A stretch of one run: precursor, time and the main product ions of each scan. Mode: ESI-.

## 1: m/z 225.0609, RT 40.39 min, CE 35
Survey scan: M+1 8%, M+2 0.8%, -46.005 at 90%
peak 207.1737 / 8 | peak 178.9889 / 100

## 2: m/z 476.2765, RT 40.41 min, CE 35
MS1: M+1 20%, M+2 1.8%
peak 279.2168 / 100

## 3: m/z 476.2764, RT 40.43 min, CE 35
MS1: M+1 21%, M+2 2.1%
peak 279.2183 / 100

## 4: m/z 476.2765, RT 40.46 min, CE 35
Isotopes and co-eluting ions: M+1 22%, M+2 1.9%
peak 279.2434 / 100

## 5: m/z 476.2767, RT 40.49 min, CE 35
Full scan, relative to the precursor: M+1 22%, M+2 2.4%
peak 279.2346 / 100

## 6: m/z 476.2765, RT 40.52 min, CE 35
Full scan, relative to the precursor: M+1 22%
peak 279.2381 / 100

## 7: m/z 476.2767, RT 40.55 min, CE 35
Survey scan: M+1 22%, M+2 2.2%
peak 279.2386 / 100

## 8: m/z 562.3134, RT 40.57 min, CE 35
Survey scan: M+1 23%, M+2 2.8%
peak 502.1468 / 100

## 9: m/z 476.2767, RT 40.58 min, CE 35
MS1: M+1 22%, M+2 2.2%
peak 279.2357 / 100 | peak 214.1663 / 2

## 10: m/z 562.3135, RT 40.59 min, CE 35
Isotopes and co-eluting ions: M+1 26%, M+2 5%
peak 502.1462 / 100

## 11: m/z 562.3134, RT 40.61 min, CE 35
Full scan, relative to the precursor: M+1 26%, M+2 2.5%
peak 502.1353 / 100

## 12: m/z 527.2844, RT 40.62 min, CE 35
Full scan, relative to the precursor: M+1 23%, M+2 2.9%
peak 509.1500 / 27 | peak 467.2739 / 3 | peak 277.2466 / 100 | peak 267.0953 / 33 | peak 249.1133 / 29 |
peak 231.0725 / 5 | peak 175.0979 / 3

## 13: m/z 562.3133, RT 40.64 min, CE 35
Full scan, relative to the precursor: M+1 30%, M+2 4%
peak 502.1560 / 100

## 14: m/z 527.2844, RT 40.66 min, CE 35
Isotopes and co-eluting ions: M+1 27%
peak 509.2411 / 25 | peak 467.2501 / 3 | peak 277.1883 / 100 | peak 267.0697 / 34 | peak 249.0692 / 31 |
peak 231.0935 / 4

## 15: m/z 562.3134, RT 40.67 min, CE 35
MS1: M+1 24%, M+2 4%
peak 502.1473 / 100

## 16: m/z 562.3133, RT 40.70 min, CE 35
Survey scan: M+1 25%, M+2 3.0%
peak 502.1502 / 100

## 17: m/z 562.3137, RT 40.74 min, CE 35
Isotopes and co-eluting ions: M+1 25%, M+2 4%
peak 502.1290 / 100

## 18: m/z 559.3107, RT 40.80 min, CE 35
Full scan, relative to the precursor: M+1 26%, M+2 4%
peak 512.8884 / 100 | peak 277.2391 / 55 | peak 253.1043 / 6

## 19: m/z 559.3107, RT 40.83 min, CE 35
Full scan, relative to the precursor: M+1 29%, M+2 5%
peak 512.9175 / 100 | peak 277.2934 / 52 | peak 253.1119 / 7

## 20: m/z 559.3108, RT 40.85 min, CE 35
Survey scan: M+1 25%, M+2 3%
peak 513.0058 / 100 | peak 512.3852 / 21 | peak 277.2476 / 60 | peak 253.1281 / 8

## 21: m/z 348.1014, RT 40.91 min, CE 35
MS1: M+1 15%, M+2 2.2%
peak 304.1013 / 87 | peak 207.1505 / 100

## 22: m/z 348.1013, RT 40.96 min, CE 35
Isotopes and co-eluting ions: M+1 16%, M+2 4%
peak 304.0627 / 89 | peak 207.0412 / 100

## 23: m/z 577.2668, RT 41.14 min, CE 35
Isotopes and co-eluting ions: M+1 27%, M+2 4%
peak 521.3039 / 2 | peak 317.1768 / 4 | peak 299.9503 / 2 | peak 299.0646 / 52 | peak 277.2746 / 22 |
peak 243.1600 / 13 | peak 225.0200 / 100 | peak 207.0386 / 10 | peak 183.0661 / 3 | peak 165.0372 / 4

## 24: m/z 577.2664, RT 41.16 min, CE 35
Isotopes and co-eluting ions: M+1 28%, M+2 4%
peak 317.1346 / 9 | peak 299.0590 / 50 | peak 277.1816 / 26 | peak 243.1077 / 16 | peak 224.9989 / 100 |
peak 207.0054 / 10 | peak 183.0159 / 5 | peak 165.0163 / 4

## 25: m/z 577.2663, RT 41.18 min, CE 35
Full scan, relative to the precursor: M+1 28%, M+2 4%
peak 317.1024 / 7 | peak 299.1613 / 44 | peak 277.3262 / 20 | peak 243.0763 / 14 | peak 225.0200 / 100 |
peak 207.0114 / 11 | peak 182.9715 / 5 | peak 165.0720 / 4

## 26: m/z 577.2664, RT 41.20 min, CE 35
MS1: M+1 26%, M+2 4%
peak 317.1420 / 6 | peak 299.0330 / 49 | peak 277.2518 / 20 | peak 243.0456 / 13 | peak 224.9799 / 100 |
peak 207.0137 / 9 | peak 183.0422 / 5 | peak 165.0903 / 6

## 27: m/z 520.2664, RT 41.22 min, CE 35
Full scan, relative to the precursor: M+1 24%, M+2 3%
peak 433.1818 / 100 | peak 153.0416 / 11

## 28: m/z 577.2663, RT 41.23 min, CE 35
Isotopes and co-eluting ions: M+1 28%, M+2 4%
peak 317.1220 / 4 | peak 299.1270 / 42 | peak 277.2496 / 16 | peak 243.1184 / 13 | peak 225.0221 / 100 |
peak 207.0682 / 10 | peak 183.0670 / 3 | peak 164.9942 / 4

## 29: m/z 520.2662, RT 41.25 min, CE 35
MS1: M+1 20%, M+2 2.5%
peak 433.1203 / 100 | peak 153.0685 / 9

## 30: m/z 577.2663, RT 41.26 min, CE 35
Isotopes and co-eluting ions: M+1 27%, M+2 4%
peak 317.1221 / 6 | peak 300.0988 / 3 | peak 299.0859 / 55 | peak 277.2993 / 21 | peak 243.0593 / 14 |
peak 225.0423 / 100 | peak 206.9878 / 12 | peak 183.0125 / 3 | peak 164.9509 / 4

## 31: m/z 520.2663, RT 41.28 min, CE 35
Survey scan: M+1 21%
peak 433.1448 / 100 | peak 153.0736 / 10

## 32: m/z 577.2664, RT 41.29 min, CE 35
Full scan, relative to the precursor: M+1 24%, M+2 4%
peak 317.2129 / 7 | peak 299.0434 / 53 | peak 277.2956 / 16 | peak 243.0914 / 13 | peak 224.9931 / 100 |
peak 207.0185 / 11 | peak 182.9745 / 4 | peak 165.0969 / 5

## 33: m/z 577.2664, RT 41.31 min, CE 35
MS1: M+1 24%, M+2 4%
peak 300.1193 / 16 | peak 299.0231 / 45 | peak 278.2301 / 13 | peak 277.2258 / 11 | peak 243.1104 / 15 |
peak 225.9984 / 31 | peak 225.0110 / 100 | peak 206.9899 / 11 | peak 183.0279 / 5 | peak 164.9551 / 5

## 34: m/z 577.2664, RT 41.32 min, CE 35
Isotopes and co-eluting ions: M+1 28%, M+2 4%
peak 317.0837 / 8 | peak 299.0396 / 55 | peak 277.3384 / 20 | peak 243.0481 / 13 | peak 224.9842 / 100 |
peak 207.0881 / 8 | peak 182.9645 / 4 | peak 165.0890 / 4

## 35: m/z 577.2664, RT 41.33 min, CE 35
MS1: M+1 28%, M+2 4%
peak 300.1740 / 15 | peak 299.1161 / 49 | peak 278.2701 / 15 | peak 277.1414 / 14 | peak 243.0486 / 15 |
peak 227.0633 / 4 | peak 226.1091 / 27 | peak 225.0180 / 100 | peak 207.1109 / 6 | peak 165.0080 / 4

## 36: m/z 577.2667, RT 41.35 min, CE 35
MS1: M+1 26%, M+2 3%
peak 317.0326 / 5 | peak 299.0714 / 48 | peak 277.2916 / 16 | peak 243.0911 / 12 | peak 224.9973 / 100 |
peak 207.0857 / 11 | peak 183.0195 / 4 | peak 165.0208 / 4

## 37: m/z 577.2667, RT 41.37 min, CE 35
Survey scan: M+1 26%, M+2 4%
peak 317.1605 / 6 | peak 299.0934 / 44 | peak 277.2133 / 17 | peak 243.0891 / 15 | peak 225.0341 / 100 |
peak 206.9800 / 11 | peak 182.9783 / 4 | peak 165.0399 / 2

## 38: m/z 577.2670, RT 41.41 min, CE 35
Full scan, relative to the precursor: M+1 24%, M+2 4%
peak 317.1144 / 6 | peak 299.0804 / 44 | peak 277.2388 / 21 | peak 243.0531 / 12 | peak 224.9757 / 100 |
peak 207.0779 / 11 | peak 183.1490 / 3 | peak 165.0086 / 6

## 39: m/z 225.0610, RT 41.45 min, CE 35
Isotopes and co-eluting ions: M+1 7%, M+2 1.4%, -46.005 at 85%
peak 207.0906 / 12 | peak 179.0137 / 100

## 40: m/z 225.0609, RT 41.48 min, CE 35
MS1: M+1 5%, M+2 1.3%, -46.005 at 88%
peak 207.1431 / 10 | peak 178.9950 / 100

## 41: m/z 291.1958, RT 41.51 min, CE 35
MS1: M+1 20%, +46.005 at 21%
peak 273.2046 / 100 | peak 247.2041 / 41 | peak 165.1603 / 48

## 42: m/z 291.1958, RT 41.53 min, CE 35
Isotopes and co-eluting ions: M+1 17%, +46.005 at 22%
peak 273.1894 / 100 | peak 247.2355 / 37 | peak 165.1757 / 46

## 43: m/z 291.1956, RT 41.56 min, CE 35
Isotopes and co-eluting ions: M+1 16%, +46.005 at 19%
peak 273.1609 / 100 | peak 247.2634 / 39 | peak 165.1255 / 51

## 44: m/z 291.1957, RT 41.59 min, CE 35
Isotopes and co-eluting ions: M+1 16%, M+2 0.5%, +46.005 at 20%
peak 273.1748 / 100 | peak 247.2441 / 41 | peak 165.2060 / 47

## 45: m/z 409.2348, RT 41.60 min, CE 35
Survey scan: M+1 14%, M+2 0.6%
peak 170.9461 / 9 | peak 152.9777 / 100

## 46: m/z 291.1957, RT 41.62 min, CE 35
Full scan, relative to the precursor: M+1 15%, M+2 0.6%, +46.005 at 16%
peak 273.1595 / 100 | peak 165.1960 / 51

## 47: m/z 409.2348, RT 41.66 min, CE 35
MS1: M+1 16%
peak 170.9862 / 8 | peak 153.0115 / 100

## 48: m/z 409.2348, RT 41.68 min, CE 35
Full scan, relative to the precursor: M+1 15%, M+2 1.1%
peak 171.0299 / 9 | peak 152.9683 / 100

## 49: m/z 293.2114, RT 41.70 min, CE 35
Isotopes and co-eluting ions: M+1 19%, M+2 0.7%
peak 275.1966 / 100 | peak 231.2940 / 3 | peak 197.1648 / 2 | peak 185.1312 / 5 | peak 171.1208 / 34

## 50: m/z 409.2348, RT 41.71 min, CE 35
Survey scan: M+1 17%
peak 171.0865 / 7 | peak 152.9635 / 100

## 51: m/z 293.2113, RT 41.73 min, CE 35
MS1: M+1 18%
peak 275.1969 / 100 | peak 185.1465 / 6 | peak 171.1344 / 33

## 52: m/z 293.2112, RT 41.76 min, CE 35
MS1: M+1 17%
peak 275.2285 / 100 | peak 197.1455 / 2

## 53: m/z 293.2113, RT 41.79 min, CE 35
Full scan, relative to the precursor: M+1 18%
peak 275.1935 / 100 | peak 231.2437 / 3 | peak 197.2052 / 2 | peak 185.1741 / 6 | peak 171.1298 / 35

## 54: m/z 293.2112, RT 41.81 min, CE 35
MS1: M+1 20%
peak 275.1877 / 100 | peak 231.2347 / 2 | peak 197.1455 / 2 | peak 185.1402 / 6 | peak 171.1101 / 35

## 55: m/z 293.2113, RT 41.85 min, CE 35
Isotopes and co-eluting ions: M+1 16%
peak 275.2120 / 100 | peak 171.1563 / 34

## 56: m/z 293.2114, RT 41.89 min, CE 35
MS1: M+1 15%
peak 275.1620 / 100 | peak 197.1661 / 2 | peak 195.1955 / 5 | peak 171.1273 / 31

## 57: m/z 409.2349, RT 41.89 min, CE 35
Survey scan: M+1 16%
peak 171.0189 / 8 | peak 152.9745 / 100

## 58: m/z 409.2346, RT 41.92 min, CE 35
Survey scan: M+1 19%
peak 170.9957 / 7 | peak 152.9903 / 100

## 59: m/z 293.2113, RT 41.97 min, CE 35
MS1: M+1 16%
peak 275.2808 / 100 | peak 265.1790 / 8 | peak 249.2656 / 14 | peak 224.1894 / 16 | peak 223.1858 / 11 |
peak 205.1898 / 24 | peak 196.2113 / 11 | peak 195.1562 / 46 | peak 181.2094 / 6 | peak 171.1035 / 7

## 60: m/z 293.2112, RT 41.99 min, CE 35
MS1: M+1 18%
peak 275.1910 / 100 | peak 265.2239 / 11 | peak 249.2197 / 16 | peak 231.1984 / 7 | peak 224.1046 / 22 |
peak 223.1314 / 12 | peak 205.1835 / 27 | peak 196.2103 / 13 | peak 195.1600 / 54 | peak 179.2268 / 24

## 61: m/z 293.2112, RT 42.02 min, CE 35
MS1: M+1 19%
peak 275.1588 / 100 | peak 265.2567 / 10 | peak 239.2951 / 5 | peak 231.2453 / 6 | peak 224.1611 / 21 |
peak 223.1306 / 14 | peak 205.2262 / 25 | peak 196.2019 / 18 | peak 195.1418 / 54 | peak 181.1989 / 5

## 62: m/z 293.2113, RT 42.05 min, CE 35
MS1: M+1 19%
peak 275.2344 / 100 | peak 265.2297 / 11 | peak 249.2679 / 17 | peak 224.1920 / 19 | peak 223.1764 / 14 |
peak 205.1152 / 31 | peak 196.2145 / 16 | peak 195.1377 / 59 | peak 181.1398 / 8 | peak 113.1555 / 10

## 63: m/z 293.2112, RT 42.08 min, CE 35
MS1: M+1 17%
peak 275.1594 / 100 | peak 265.3140 / 11 | peak 249.2826 / 18 | peak 224.1138 / 23 | peak 223.1677 / 16 |
peak 205.1354 / 26 | peak 196.1736 / 17 | peak 195.1338 / 61 | peak 181.0943 / 7 | peak 179.2098 / 26

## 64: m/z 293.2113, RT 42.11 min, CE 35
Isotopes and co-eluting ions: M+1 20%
peak 275.1882 / 100 | peak 265.3028 / 10 | peak 249.2127 / 18 | peak 224.1231 / 20 | peak 223.1401 / 15 |
peak 205.1564 / 30 | peak 196.1421 / 18 | peak 195.1138 / 59 | peak 179.1685 / 24 | peak 113.1377 / 9

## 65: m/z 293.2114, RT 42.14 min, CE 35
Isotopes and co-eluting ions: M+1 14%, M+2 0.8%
peak 275.2220 / 100 | peak 265.2911 / 12 | peak 231.2820 / 6 | peak 224.1353 / 16 | peak 205.1699 / 29 |
peak 196.1125 / 13 | peak 195.1441 / 52 | peak 186.1853 / 7 | peak 181.1977 / 6 | peak 179.1995 / 24

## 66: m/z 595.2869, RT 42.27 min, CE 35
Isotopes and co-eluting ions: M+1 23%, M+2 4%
peak 333.1534 / 9 | peak 315.0615 / 100 | peak 279.2363 / 35 | peak 259.1253 / 2 | peak 240.9811 / 55 |
peak 223.0430 / 30

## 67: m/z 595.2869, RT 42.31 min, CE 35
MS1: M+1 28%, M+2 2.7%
peak 415.0842 / 3 | peak 333.0689 / 11 | peak 315.0939 / 100 | peak 279.3366 / 38 | peak 259.0899 / 2 |
peak 241.0026 / 66 | peak 222.9816 / 33

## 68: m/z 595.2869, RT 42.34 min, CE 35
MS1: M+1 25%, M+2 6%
peak 415.1882 / 2 | peak 333.1158 / 10 | peak 315.1162 / 100 | peak 279.3246 / 41 | peak 259.1337 / 3 |
peak 241.0833 / 68 | peak 222.9846 / 34

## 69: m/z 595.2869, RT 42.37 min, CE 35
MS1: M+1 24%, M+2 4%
peak 415.1715 / 3 | peak 333.0278 / 10 | peak 315.0475 / 100 | peak 279.3491 / 38 | peak 259.0494 / 3 |
peak 240.9999 / 63 | peak 223.0166 / 32

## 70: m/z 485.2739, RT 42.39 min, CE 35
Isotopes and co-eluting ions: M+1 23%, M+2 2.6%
peak 470.4143 / 3 | peak 438.8519 / 60 | peak 438.2452 / 24 | peak 420.9547 / 11 | peak 379.1782 / 10 |
peak 349.1370 / 17 | peak 319.1307 / 48 | peak 301.2888 / 3 | peak 277.2467 / 100 | peak 161.0952 / 15

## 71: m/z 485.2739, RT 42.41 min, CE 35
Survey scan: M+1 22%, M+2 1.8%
peak 438.8970 / 85 | peak 437.7832 / 10 | peak 421.0700 / 13 | peak 379.1001 / 14 | peak 378.1902 / 10 |
peak 349.0362 / 21 | peak 318.9178 / 63 | peak 291.3069 / 4 | peak 277.2339 / 100 | peak 161.0616 / 15

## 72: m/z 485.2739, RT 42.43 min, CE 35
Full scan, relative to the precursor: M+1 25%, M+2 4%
peak 438.9096 / 71 | peak 438.0033 / 18 | peak 421.0540 / 11 | peak 379.0450 / 19 | peak 378.1951 / 9 |
peak 366.7595 / 14 | peak 349.2395 / 11 | peak 319.0384 / 44 | peak 277.2922 / 100 | peak 160.9861 / 18

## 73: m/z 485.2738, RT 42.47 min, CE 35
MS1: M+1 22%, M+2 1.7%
peak 438.8408 / 99 | peak 437.7845 / 7 | peak 420.9234 / 16 | peak 379.0187 / 24 | peak 366.7290 / 19 |
peak 365.8480 / 5 | peak 348.9723 / 23 | peak 318.8450 / 66 | peak 277.2022 / 100 | peak 161.0183 / 16

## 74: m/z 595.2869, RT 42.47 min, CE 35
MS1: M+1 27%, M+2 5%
peak 415.1019 / 3 | peak 333.1558 / 14 | peak 315.0296 / 100 | peak 279.2767 / 37 | peak 259.0320 / 4 |
peak 241.0329 / 63 | peak 223.0599 / 33

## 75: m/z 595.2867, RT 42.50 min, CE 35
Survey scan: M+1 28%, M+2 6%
peak 530.9911 / 2 | peak 415.0845 / 3 | peak 333.0736 / 10 | peak 315.1118 / 100 | peak 279.2704 / 35 |
peak 259.0977 / 2 | peak 241.0630 / 62 | peak 222.9806 / 24

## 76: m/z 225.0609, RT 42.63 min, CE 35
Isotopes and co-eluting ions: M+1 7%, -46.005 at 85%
peak 207.0758 / 18 | peak 179.0364 / 100

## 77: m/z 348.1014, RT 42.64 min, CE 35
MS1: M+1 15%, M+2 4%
peak 304.0499 / 84 | peak 207.0458 / 100

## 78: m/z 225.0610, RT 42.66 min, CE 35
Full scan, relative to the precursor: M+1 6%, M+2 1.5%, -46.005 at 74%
peak 207.1189 / 8 | peak 179.0924 / 100

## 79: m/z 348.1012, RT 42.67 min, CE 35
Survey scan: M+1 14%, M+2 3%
peak 304.0316 / 88 | peak 207.0143 / 100

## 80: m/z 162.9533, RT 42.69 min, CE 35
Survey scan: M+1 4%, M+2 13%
peak 145.0702 / 4 | peak 127.0204 / 100 | peak 125.0511 / 80 | peak 119.1185 / 13

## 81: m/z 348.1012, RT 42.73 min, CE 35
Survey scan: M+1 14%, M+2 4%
peak 304.0256 / 88 | peak 207.0654 / 100

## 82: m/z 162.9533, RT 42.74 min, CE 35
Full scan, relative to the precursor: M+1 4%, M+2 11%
peak 126.9275 / 100 | peak 125.0260 / 84 | peak 119.1207 / 7

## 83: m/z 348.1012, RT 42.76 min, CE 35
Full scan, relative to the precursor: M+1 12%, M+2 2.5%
peak 304.0436 / 80 | peak 207.0411 / 100

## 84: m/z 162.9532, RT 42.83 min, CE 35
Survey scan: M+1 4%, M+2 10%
peak 135.1794 / 4 | peak 127.0227 / 100 | peak 125.0650 / 65 | peak 119.0857 / 7 | peak 89.0440 / 3

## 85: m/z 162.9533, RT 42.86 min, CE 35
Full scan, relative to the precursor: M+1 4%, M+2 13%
peak 127.0923 / 100 | peak 125.0117 / 73 | peak 119.1188 / 10 | peak 114.0457 / 2 | peak 73.0445 / 3

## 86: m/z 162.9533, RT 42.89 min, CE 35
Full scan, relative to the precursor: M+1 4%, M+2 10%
peak 127.0151 / 91 | peak 125.0739 / 100 | peak 119.0779 / 2 | peak 100.8804 / 3

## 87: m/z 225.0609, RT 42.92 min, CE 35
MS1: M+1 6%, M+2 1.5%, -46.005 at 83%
peak 207.0787 / 11 | peak 179.0470 / 100 | peak 161.0551 / 3

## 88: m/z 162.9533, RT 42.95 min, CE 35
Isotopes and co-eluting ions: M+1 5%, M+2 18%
peak 135.1319 / 3 | peak 134.1693 / 4 | peak 127.0144 / 100 | peak 124.9198 / 96 | peak 118.9772 / 10

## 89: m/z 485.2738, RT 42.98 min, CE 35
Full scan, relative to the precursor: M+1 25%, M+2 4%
peak 438.7257 / 100 | peak 421.1921 / 8 | peak 379.0707 / 16 | peak 378.2552 / 12 | peak 366.6522 / 18 |
peak 349.0258 / 17 | peak 348.4070 / 5 | peak 318.9507 / 57 | peak 277.2519 / 93 | peak 161.0809 / 17

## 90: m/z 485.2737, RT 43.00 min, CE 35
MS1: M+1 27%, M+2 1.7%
peak 438.8587 / 87 | peak 438.0646 / 12 | peak 420.8377 / 13 | peak 379.0298 / 12 | peak 378.3909 / 18 |
peak 366.6916 / 18 | peak 348.9700 / 17 | peak 319.0775 / 58 | peak 277.3036 / 100 | peak 161.0902 / 17

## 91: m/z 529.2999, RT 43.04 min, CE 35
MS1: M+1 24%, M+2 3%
peak 511.2557 / 20 | peak 469.3444 / 3 | peak 279.2383 / 100 | peak 267.1384 / 31 | peak 249.1447 / 25 |
peak 230.9893 / 3 | peak 174.9950 / 2

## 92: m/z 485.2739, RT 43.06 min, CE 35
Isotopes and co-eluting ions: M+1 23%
peak 438.9570 / 68 | peak 438.0734 / 18 | peak 421.0031 / 12 | peak 378.8324 / 24 | peak 366.7870 / 15 |
peak 349.1349 / 13 | peak 319.0031 / 52 | peak 318.1469 / 10 | peak 277.2110 / 100 | peak 161.0045 / 18

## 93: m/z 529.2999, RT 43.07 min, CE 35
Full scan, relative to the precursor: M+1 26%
peak 511.1998 / 22 | peak 469.2903 / 3 | peak 279.2083 / 100 | peak 267.0976 / 25 | peak 249.1456 / 21 |
peak 231.0957 / 3

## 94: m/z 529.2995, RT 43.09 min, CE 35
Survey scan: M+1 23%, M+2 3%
peak 511.1694 / 20 | peak 469.2051 / 3 | peak 279.2123 / 100 | peak 267.0656 / 30 | peak 249.1062 / 26 |
peak 231.1051 / 5 | peak 205.0862 / 2

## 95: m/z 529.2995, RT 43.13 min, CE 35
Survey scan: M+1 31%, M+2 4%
peak 511.2101 / 22 | peak 348.8382 / 3 | peak 279.2700 / 100 | peak 267.1283 / 28 | peak 249.0877 / 27 |
peak 231.1403 / 4 | peak 175.0051 / 3

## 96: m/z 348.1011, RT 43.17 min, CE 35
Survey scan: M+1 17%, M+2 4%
peak 304.0275 / 89 | peak 207.0463 / 100

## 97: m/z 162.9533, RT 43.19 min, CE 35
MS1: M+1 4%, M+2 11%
peak 145.0780 / 11 | peak 135.1026 / 3 | peak 127.0122 / 100 | peak 124.9882 / 87 | peak 120.0824 / 3 |
peak 119.1553 / 9 | peak 114.1303 / 2 | peak 113.1207 / 3 | peak 91.0742 / 4

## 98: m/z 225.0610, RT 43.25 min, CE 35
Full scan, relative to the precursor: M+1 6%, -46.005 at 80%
peak 207.1119 / 11 | peak 179.0512 / 100

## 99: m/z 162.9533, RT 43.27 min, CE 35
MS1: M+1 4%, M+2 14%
peak 134.0647 / 4 | peak 126.9655 / 92 | peak 125.0015 / 100 | peak 119.0288 / 8

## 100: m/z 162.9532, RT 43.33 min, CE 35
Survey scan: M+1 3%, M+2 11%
peak 135.0614 / 5 | peak 127.0473 / 100 | peak 124.9947 / 99 | peak 119.0404 / 11 | peak 91.0963 / 2

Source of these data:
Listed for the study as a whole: Jatropha curcas, blank sample
MS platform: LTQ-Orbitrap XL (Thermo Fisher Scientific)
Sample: tissue: fruit; dev stage: stage 2; organism: Jatropha curcas; isolate: KDRI2022_SE15_JC0002
Project: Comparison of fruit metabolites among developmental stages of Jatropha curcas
